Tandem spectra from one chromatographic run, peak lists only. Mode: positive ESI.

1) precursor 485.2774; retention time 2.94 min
86.098 2
87.045 2
89.060 7
95.016 10
103.076 100
117.093 3
133.086 4
147.047 14
147.102 21
191.073 5

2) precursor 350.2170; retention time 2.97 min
111.046 59
129.055 29
149.071 75
155.072 69
173.083 55
185.081 90
203.091 65
217.107 57
305.159 100
350.216 95

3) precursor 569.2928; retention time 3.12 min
84.045 1
86.098 1
89.061 1
120.082 1
123.093 1
129.103 1
155.072 1
173.083 1
262.991 1
569.293 100

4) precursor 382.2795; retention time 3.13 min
87.045 14
89.060 15
103.076 47
129.091 15
133.086 11
147.104 18
155.072 16
187.096 8
365.171 13
382.280 100

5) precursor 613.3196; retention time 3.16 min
613.319 100

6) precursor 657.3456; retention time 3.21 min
86.098 1
136.078 1
138.057 1
204.090 1
657.345 100

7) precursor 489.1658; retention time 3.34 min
163.028 28
181.038 7
251.080 100
252.083 10
255.054 7
273.064 38
291.075 9
361.117 34
362.120 7
489.165 95

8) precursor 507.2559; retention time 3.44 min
123.094 1
507.256 100

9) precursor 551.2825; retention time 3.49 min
282.126 1
551.283 100

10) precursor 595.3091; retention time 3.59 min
123.092 1
595.309 100

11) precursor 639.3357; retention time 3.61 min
331.127 2
639.335 100

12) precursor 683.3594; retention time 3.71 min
84.082 1
86.097 1
123.093 1
149.073 1
683.361 100

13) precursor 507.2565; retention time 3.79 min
507.256 100

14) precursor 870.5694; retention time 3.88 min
87.045 3
89.060 11
103.076 100
104.079 6
117.091 5
133.086 7
147.102 41
148.105 2
177.112 3
219.076 5

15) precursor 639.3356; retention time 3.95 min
89.060 1
639.335 100

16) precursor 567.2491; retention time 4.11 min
111.044 54
129.055 29
155.070 74
173.081 61
185.081 23
217.107 44
289.112 24
353.136 26
401.180 100
402.184 24

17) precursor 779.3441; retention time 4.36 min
89.061 8
111.044 3
133.086 5
155.070 16
173.081 8
217.107 6
219.076 15
261.133 5
435.174 3
779.345 100

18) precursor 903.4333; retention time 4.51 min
111.044 19
149.071 17
155.070 100
173.081 30
193.097 23
217.107 37
259.107 34
261.133 10
365.170 17
433.206 18

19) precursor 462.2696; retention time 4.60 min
111.046 20
129.055 10
155.070 52
173.081 51
217.107 43
227.128 5
345.154 18
417.212 100
418.216 6
462.268 22

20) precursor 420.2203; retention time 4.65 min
111.044 49
129.055 28
155.070 100
156.074 56
157.075 38
173.081 70
174.084 42
175.086 36
217.107 30
219.112 31

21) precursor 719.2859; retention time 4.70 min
155.070 9
173.081 3
187.096 7
217.107 4
219.077 6
251.080 4
261.133 3
273.064 4
361.117 4
719.284 100

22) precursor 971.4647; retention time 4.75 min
83.050 7
111.044 15
155.070 100
156.074 9
173.081 29
217.107 38
261.133 13
389.180 7
433.207 21
649.306 9

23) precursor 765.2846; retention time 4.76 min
163.028 19
251.080 99
255.053 15
273.064 48
305.090 11
361.117 100
362.120 16
397.117 24
471.153 38
472.157 9

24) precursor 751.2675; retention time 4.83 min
103.077 2
149.071 2
155.070 4
217.110 2
251.080 4
273.065 4
317.091 2
361.117 5
427.136 1
751.267 100

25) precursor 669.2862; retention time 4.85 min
111.044 20
155.070 100
156.074 16
173.081 31
217.107 35
219.076 50
261.133 10
344.130 17
389.180 14
651.312 10

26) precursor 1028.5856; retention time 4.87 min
155.070 18
173.081 7
217.107 12
219.076 13
250.253 14
280.263 100
281.267 18
298.274 21
316.284 20
433.206 11

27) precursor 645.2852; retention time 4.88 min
111.044 3
155.070 27
181.062 3
236.080 3
251.080 9
273.064 6
322.117 10
344.130 100
345.133 5
361.116 5

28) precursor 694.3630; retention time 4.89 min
111.044 13
155.070 100
156.074 6
173.081 26
217.107 33
389.181 6
605.280 7
649.306 60
650.310 10
694.363 11

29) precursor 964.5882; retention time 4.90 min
250.253 15
260.237 4
262.253 5
278.248 8
280.263 100
281.267 19
298.274 20
299.277 4
316.284 22
317.288 5

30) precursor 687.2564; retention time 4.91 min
111.045 1
149.073 1
155.070 5
173.081 2
217.107 2
219.076 2
251.081 1
261.137 1
273.069 1
687.262 100

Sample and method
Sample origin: Homo sapiens
Acquired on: Q Exactive
Study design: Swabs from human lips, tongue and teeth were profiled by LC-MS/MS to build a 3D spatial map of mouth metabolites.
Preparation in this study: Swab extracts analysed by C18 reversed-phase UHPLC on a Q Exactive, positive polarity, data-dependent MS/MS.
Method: C18 RP-UHPLC, Q Exactive, positive mode
Material: mouth swab
Data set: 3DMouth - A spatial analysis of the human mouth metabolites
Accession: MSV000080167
